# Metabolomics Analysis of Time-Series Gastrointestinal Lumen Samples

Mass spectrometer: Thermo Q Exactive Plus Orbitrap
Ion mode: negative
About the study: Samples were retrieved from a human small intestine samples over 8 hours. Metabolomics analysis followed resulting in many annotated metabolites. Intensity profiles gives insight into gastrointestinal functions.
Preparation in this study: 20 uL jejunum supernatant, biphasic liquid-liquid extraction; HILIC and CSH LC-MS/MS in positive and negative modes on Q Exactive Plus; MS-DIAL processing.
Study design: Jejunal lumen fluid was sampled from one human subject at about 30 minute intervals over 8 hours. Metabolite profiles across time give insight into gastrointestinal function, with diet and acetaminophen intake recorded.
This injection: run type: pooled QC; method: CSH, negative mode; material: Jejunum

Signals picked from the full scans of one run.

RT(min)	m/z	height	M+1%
3.29	310.274	1.6e5	-
3.29	355.284	1.3e5	-
3.29	215.009	1.2e5	-
3.29	212.134	5.8e5	-
3.29	734.535	5.1e5	57
3.29	473.284	4.3e5	-
3.29	684.520	2.4e5	-
3.29	507.375	1.5e5	-
3.29	116.024	1.5e5	-
3.29	213.019	1.4e5	-
3.30	710.535	1.1e6	38
3.30	712.550	6.5e5	58
3.30	297.279	2.6e5	-
3.30	445.353	2.4e5	-
3.30	419.292	2.2e5	-
3.31	443.336	3.8e5	-
3.31	332.269	2.6e5	-
3.31	832.539	2.5e5	-
3.31	482.332	1.9e5	-
3.32	404.309	2.6e5	-
3.32	292.890	3.2e5	-
3.32	171.138	1.9e5	-
3.33	135.034	2.2e5	-
3.33	370.868	1.7e5	-
3.34	137.026	2.6e5	-
3.34	211.226	2.0e5	-
3.34	409.243	2.0e5	-
3.34	374.893	1.8e5	-
3.34	462.256	1.2e5	-
3.35	148.112	1.5e5	-
3.35	736.491	6.2e5	46
3.35	336.909	1.5e5	-
3.36	139.005	3.7e5	-
3.36	393.283	2.3e5	-
3.37	419.292	1.8e5	-
3.37	443.336	4.9e5	36
3.37	176.948	4.0e5	-
3.37	137.026	2.8e5	-
3.37	159.974	1.6e5	-
3.37	792.538	1.6e5	33
3.38	760.518	9.7e5	-
3.38	213.136	1.2e5	-
3.39	220.019	1.8e5	-
3.39	212.099	1.6e5	-
3.39	381.008	1.1e5	-
3.39	297.279	7.5e5	17
3.39	232.978	3.4e5	-
3.39	155.945	3.0e5	-
3.40	335.295	2.0e5	-
3.40	470.267	1.2e5	-
3.42	383.352	4.7e5	24
3.42	233.923	2.5e5	-
3.42	766.476	1.6e5	-
3.43	212.926	2.8e5	-
3.43	418.912	1.8e5	-
3.43	211.227	1.7e5	-
3.44	358.945	1.5e5	-
3.45	212.021	7.0e5	-
3.45	209.933	1.3e5	-
3.45	736.518	3.8e5	48
3.45	137.026	2.6e5	-
3.45	212.096	2.2e5	-
3.46	174.952	1.1e6	-
3.46	421.308	4.6e5	21
3.46	447.217	2.5e5	-
3.46	431.337	1.8e5	-
3.46	742.507	1.7e5	-
3.46	434.337	1.3e5	-
3.48	379.281	1.9e5	-
3.48	569.404	1.4e5	-
3.48	381.336	2.2e5	-
3.48	507.374	1.6e5	-
3.48	393.267	1.5e5	-
3.48	465.324	1.4e5	-
3.49	365.266	1.6e5	-
3.50	492.361	1.6e5	-
3.50	213.133	1.4e5	-
3.51	137.026	2.8e5	-
3.51	116.971	1.6e5	-
3.51	156.996	1.5e5	-
3.52	254.960	2.9e5	-
3.52	686.536	2.4e5	-
3.53	736.518	8.9e5	50
3.53	276.942	1.1e5	-
3.55	210.930	6.0e5	-
3.55	694.465	4.3e5	51
3.55	212.093	3.5e5	-
3.55	414.886	2.0e5	-
3.56	215.003	4.5e5	-
3.56	208.933	1.1e6	-
3.56	431.336	9.4e5	30
3.56	139.005	5.7e5	-
3.56	445.220	5.0e5	-
3.56	768.522	4.2e5	51
3.56	482.332	2.7e5	-
3.56	483.326	2.7e5	-
3.56	407.292	2.7e5	-
3.56	794.553	2.6e5	-
3.56	394.262	2.5e5	-
3.56	135.034	2.0e5	-
3.56	508.348	2.0e5	-
3.56	220.019	1.6e5	-
3.56	821.513	1.5e5	-
3.56	409.289	1.4e5	-
3.56	265.147	1.2e5	-
3.56	121.028	1.2e5	-
3.56	373.313	1.1e5	-
3.57	397.331	8.9e5	23
3.57	844.536	2.0e5	-
3.57	211.226	1.8e5	-
3.57	197.047	1.4e5	-
3.58	323.294	3.4e5	31
3.58	648.369	1.4e5	-
3.59	292.945	1.6e5	-
3.59	288.908	3.9e5	-
3.59	712.491	2.9e5	54
3.59	446.222	1.2e5	-
3.60	686.535	7.2e5	41
3.60	352.928	1.1e5	-
3.61	401.326	1.6e5	-
3.61	212.107	1.2e5	-
3.62	820.509	2.7e5	-
3.62	268.900	1.5e5	-
3.62	212.052	2.1e5	-
3.65	212.021	6.9e5	-
3.65	137.026	2.6e5	-
3.65	794.554	5.2e5	42
3.65	339.326	4.3e5	34
3.65	812.519	3.4e5	38
3.66	212.133	9.6e5	-
3.66	655.420	1.8e5	22
3.66	583.375	1.7e5	-
3.66	876.555	1.2e5	-
3.67	163.111	1.9e5	-
3.67	770.508	1.3e5	-
3.67	212.014	9.4e5	-
3.67	573.414	1.9e5	-
3.67	619.420	1.7e5	-
3.67	211.223	1.3e5	-
3.69	769.501	2.2e5	-
3.69	358.945	1.8e5	-
3.70	496.889	1.2e5	-
3.70	212.021	7.9e5	-
3.70	347.295	1.4e5	-
3.71	744.523	9.7e5	55
3.72	116.971	1.6e5	-
3.73	336.326	1.4e5	-
3.74	396.347	4.6e5	33
3.74	483.326	2.6e5	42
3.74	372.303	2.4e5	-
3.74	291.006	1.3e5	-
3.74	440.285	1.2e5	-
3.75	459.325	3.1e5	-
3.76	135.034	2.4e5	-
3.76	373.311	2.1e5	21
3.76	227.201	1.5e5	-
3.76	213.019	1.4e5	-
3.76	142.039	1.3e5	-
3.76	411.346	1.6e5	-
3.76	441.279	1.5e5	-
3.76	557.456	1.4e5	-
3.77	643.568	1.1e6	43
3.77	623.596	9.0e5	-
3.77	475.300	8.3e5	24
3.77	645.578	7.9e5	36
3.77	379.281	6.9e5	32
3.77	369.253	6.7e5	12
3.77	496.345	5.8e5	41
3.77	757.655	5.5e5	53
3.77	411.272	5.2e5	-
3.77	357.300	3.8e5	-
3.77	347.271	3.5e5	-
3.77	449.329	3.1e5	-
3.77	137.026	2.8e5	-
3.77	715.609	2.6e5	-
3.77	461.284	2.5e5	-
3.77	557.303	2.1e5	-
3.77	469.283	2.1e5	-
3.77	563.236	1.6e5	-
3.78	395.276	2.4e5	-
3.80	791.530	3.5e5	50
3.80	135.034	2.3e5	-
3.80	212.096	1.9e5	-
3.80	212.048	1.6e5	-
3.80	304.210	1.4e5	-
3.80	312.897	1.2e5	-
3.81	213.089	1.4e5	-
3.81	209.933	1.4e5	-
3.82	764.549	1.2e5	-
3.83	445.352	3.8e5	32
3.83	433.298	1.2e5	-
3.83	508.348	1.6e5	-
3.83	175.952	1.2e5	-
3.84	139.005	3.9e5	-
3.85	561.415	2.0e5	-
3.85	624.410	1.3e5	-
3.85	215.081	1.3e5	-
3.85	156.942	3.2e5	-
3.85	607.420	2.8e5	48
3.85	220.019	1.7e5	-
3.86	491.358	1.1e6	35
3.86	449.311	6.6e5	-
3.86	419.318	4.7e5	31
3.86	284.267	3.8e5	-
3.86	234.920	3.8e5	-
3.86	197.047	1.7e5	-
3.86	370.243	1.7e5	-
3.87	166.031	2.7e5	-
3.87	393.283	2.1e5	27
3.87	344.134	1.6e5	-
3.88	358.150	5.9e5	19
3.88	298.129	2.7e5	-
3.88	236.970	2.1e5	-
3.88	411.346	1.6e5	-
3.88	256.082	1.5e5	-
3.88	199.169	1.4e5	-
3.88	159.101	1.2e5	-
3.88	630.367	1.2e5	-
3.88	269.087	1.1e5	-
3.88	173.117	1.1e5	-
3.88	433.334	7.5e5	31
3.88	127.000	6.8e5	-
3.88	293.175	5.3e5	11
3.88	143.106	2.9e5	-
3.88	393.294	2.5e5	-
3.88	403.305	2.3e5	-
3.88	316.103	2.1e5	-
3.88	450.313	2.0e5	-
3.88	672.414	1.7e5	65
3.88	230.048	1.4e5	-
3.88	417.321	1.3e5	-
3.88	287.910	1.2e5	-
3.89	137.026	3.3e5	-
3.89	213.132	1.2e5	-
3.90	633.435	6.9e5	37
3.90	411.383	1.2e5	-
3.91	212.926	2.8e5	-
3.91	157.085	1.4e5	-
3.91	764.549	2.8e5	47
3.91	211.226	1.8e5	-
3.92	310.901	3.3e5	-
3.92	139.005	3.0e5	-
3.92	297.997	1.6e5	-
3.92	447.217	1.4e5	-
3.92	822.525	1.4e5	36
3.93	414.886	2.0e5	-
3.94	363.326	1.2e5	-
3.94	212.125	1.4e5	-
3.95	796.524	3.3e5	41
3.96	370.867	1.4e5	-
3.96	496.889	1.2e5	-
3.97	286.911	6.5e5	-
3.97	236.970	1.6e5	-
3.99	913.582	7.0e5	42
3.99	771.517	2.0e5	-
3.99	212.099	1.8e5	-
3.99	325.310	1.6e5	-
3.99	915.597	1.1e6	57
3.99	951.574	8.2e5	69
3.99	720.523	2.4e5	53
4.00	139.005	4.0e5	-
4.00	198.058	2.1e5	-
4.01	116.971	1.6e5	-
4.02	212.021	7.5e5	-
4.02	171.138	1.6e5	-
4.02	213.135	1.5e5	-
4.03	745.501	4.7e5	40
4.03	599.407	2.1e5	49
4.03	714.566	1.8e5	-
4.04	442.397	1.8e5	-
4.04	212.045	1.3e5	-
4.04	474.852	1.3e5	-
4.05	116.927	1.6e5	-
4.05	425.362	1.6e5	-
4.05	199.169	1.4e5	-
4.05	470.266	1.2e5	-
4.06	575.430	7.3e5	36
4.06	491.358	7.3e5	33
4.06	767.530	2.8e5	59
4.06	507.375	2.7e5	25
4.06	378.275	2.1e5	-
4.06	618.436	1.9e5	-
4.06	298.129	1.8e5	-
4.06	638.426	1.1e6	36
4.06	449.311	4.7e5	32
4.06	649.431	2.7e5	-
4.06	152.852	2.1e5	-
4.06	370.243	2.0e5	-
4.06	212.051	2.0e5	-
4.06	465.324	1.7e5	-
4.06	393.294	1.7e5	-
4.06	441.279	1.5e5	-
4.06	276.942	1.5e5	-
4.06	381.008	1.3e5	-
4.06	660.446	1.2e5	-
4.07	299.005	2.9e5	-
4.07	386.342	2.0e5	-
4.07	118.028	1.5e5	-
4.08	690.506	2.7e5	-
4.08	421.298	1.8e5	-
4.08	213.132	1.4e5	-
4.08	336.963	1.3e5	-
4.08	366.992	1.2e5	-
4.08	212.055	3.9e5	-
4.08	212.096	2.0e5	-
4.08	423.294	1.4e5	-
4.08	500.915	1.2e5	-
4.09	135.034	2.6e5	-
4.09	407.313	2.1e5	-
4.10	212.015	1.1e6	-
4.11	833.517	4.6e5	33
4.11	148.112	1.5e5	-
4.11	287.910	1.2e5	-
4.12	351.326	5.0e5	19
4.13	425.362	4.0e5	28
4.14	212.015	1.1e6	-
4.14	155.945	2.7e5	-
4.14	116.971	1.7e5	-
4.14	297.997	1.7e5	-
4.15	268.900	1.3e5	-
4.18	742.538	3.7e5	-
4.18	212.052	2.0e5	-
4.18	127.000	6.5e5	-
4.19	696.556	2.7e5	44
4.19	507.376	1.5e5	-
4.20	722.497	1.4e5	-
4.20	447.217	1.4e5	-
4.20	332.269	1.1e5	-
4.20	828.561	7.4e5	47
4.20	767.530	1.2e5	-
4.21	212.093	3.5e5	-
4.21	867.961	1.1e5	88
4.22	213.089	1.1e5	-
4.23	743.542	1.8e5	-
4.23	212.096	1.5e5	-
4.24	411.302	2.2e5	-
4.24	439.378	1.2e5	-
4.24	375.326	8.0e5	28
4.24	613.423	6.6e5	50
4.24	637.467	3.8e5	36
4.24	137.026	2.4e5	-
4.26	822.539	1.4e5	-
4.27	211.226	2.0e5	-
4.27	116.927	1.2e5	-
4.28	401.341	1.1e5	-
4.29	139.005	4.8e5	-
4.30	213.133	1.3e5	-
4.30	230.048	1.3e5	-
4.31	507.373	3.3e5	25
4.31	409.310	2.1e5	-
4.31	197.047	1.9e5	-
4.31	370.243	1.9e5	-
4.31	367.357	1.3e5	-
4.32	559.401	1.1e6	36
4.32	199.169	9.3e5	13
4.32	464.329	8.1e5	-
4.32	449.311	7.0e5	32
4.32	545.385	5.3e5	28
4.32	293.175	5.0e5	19
4.32	445.353	3.6e5	31
4.32	501.378	3.3e5	-
4.32	419.318	3.0e5	-
4.32	558.404	2.9e5	-
4.32	508.348	2.3e5	24
4.32	465.324	2.0e5	-
4.32	298.129	2.0e5	-
4.32	648.368	1.9e5	-
4.32	773.533	1.9e5	-
4.32	344.134	1.7e5	-
4.32	544.389	1.6e5	-
4.32	284.267	1.5e5	-
4.32	334.106	1.5e5	-
4.32	297.152	1.3e5	-
4.32	434.337	1.2e5	-
4.32	359.152	1.2e5	-
4.32	481.329	1.1e6	32
4.32	439.282	5.0e5	28
4.32	378.275	2.4e5	-
4.32	439.378	2.3e5	-
4.32	403.305	2.1e5	25
4.32	135.034	2.1e5	-
4.32	753.541	1.5e5	-
4.33	336.909	1.5e5	-
4.35	127.000	7.2e5	-
4.35	381.373	3.4e5	30
4.35	213.089	1.1e5	-
4.36	747.517	1.3e5	-
4.37	381.008	1.4e5	-
4.39	139.005	3.1e5	-
4.40	135.034	1.9e5	-
4.42	212.020	9.5e5	-
4.42	513.290	3.9e5	34
4.42	397.284	3.6e5	28
4.42	503.332	2.2e5	-
4.42	213.136	1.3e5	-
4.42	453.313	8.3e5	28
4.42	407.313	3.0e5	20
4.42	370.867	1.5e5	-
4.42	524.376	1.5e5	-
4.42	209.933	1.3e5	-
